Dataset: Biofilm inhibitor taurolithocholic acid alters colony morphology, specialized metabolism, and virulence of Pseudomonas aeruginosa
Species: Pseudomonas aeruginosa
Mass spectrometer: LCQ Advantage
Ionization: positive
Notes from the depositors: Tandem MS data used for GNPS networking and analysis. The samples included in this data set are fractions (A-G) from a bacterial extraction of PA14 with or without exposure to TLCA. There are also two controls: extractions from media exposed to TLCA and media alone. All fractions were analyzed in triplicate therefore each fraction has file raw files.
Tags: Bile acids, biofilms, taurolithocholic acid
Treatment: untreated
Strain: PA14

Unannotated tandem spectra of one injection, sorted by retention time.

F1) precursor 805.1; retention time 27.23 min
Ion m/z	RelativeIntensity (%)
333.7	4
413.1	85
414.1	100
474.8	5
755.3	5
759.0	19

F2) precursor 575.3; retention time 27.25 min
Ion m/z	RelativeIntensity (%)
194.7	20
306.2	37
313.6	25
361.4	38
370.7	35
380.2	19
381.1	19
386.6	25
395.4	73
410.0	44
425.6	86
463.0	100
465.4	20
482.9	18
519.3	63
520.1	19
529.0	23
535.2	26

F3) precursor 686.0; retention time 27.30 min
Ion m/z	RelativeIntensity (%)
268.9	4
341.8	7
354.9	11
355.8	10
358.6	54
359.5	31
360.5	9
372.6	8
373.7	9
428.8	54
429.8	100
430.8	21
460.3	7
461.7	5

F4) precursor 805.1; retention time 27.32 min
Ion m/z	RelativeIntensity (%)
271.1	6
413.1	100
414.0	80
415.0	4
591.2	8
740.1	14
758.9	37
760.2	8
787.2	27
805.2	7

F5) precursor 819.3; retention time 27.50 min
Ion m/z	RelativeIntensity (%)
298.7	65
316.4	12
354.6	20
415.7	23
425.1	52
428.8	13
503.8	30
507.7	17
530.1	8
607.9	23
653.8	55
713.8	44
719.3	100
771.4	12
772.4	22
787.0	58
788.3	47
819.4	39

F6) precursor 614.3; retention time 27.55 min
Ion m/z	RelativeIntensity (%)
176.9	33
262.9	31
318.8	49
322.6	35
356.8	93
357.9	35
360.5	31
415.2	31
456.0	51
456.8	54
501.7	100
520.6	43
532.5	31
560.1	41
568.9	82
597.2	54
612.3	29
614.2	33

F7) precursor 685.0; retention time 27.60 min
Ion m/z	RelativeIntensity (%)
354.8	10
358.5	47
359.6	4
372.5	11
428.8	100
429.8	12

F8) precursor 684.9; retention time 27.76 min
Ion m/z	RelativeIntensity (%)
354.9	17
357.5	7
358.5	55
359.5	10
372.1	4
372.7	7
428.8	100
429.9	16
460.3	7

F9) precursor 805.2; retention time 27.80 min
Ion m/z	RelativeIntensity (%)
413.1	55
414.2	100
505.4	6
507.3	4
525.3	10
692.2	5
718.9	5
759.1	33

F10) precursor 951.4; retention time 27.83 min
Ion m/z	RelativeIntensity (%)
290.9	38
313.1	27
505.4	32
531.2	24
589.3	71
590.3	33
603.2	77
617.3	32
623.1	39
625.4	25
635.4	51
641.3	55
659.4	27
879.4	25
897.5	25
915.5	42
933.4	100
951.2	31

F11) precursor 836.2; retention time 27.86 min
Ion m/z	RelativeIntensity (%)
270.1	67
284.2	54
286.7	70
346.8	67
354.8	55
357.0	51
358.6	57
360.1	43
372.6	49
430.8	73
445.5	89
447.1	51
458.9	76
640.3	63
682.7	46
712.7	100
818.2	47
836.4	66

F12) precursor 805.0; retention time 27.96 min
Ion m/z	RelativeIntensity (%)
360.2	10
412.3	6
413.1	89
414.1	100
787.5	5
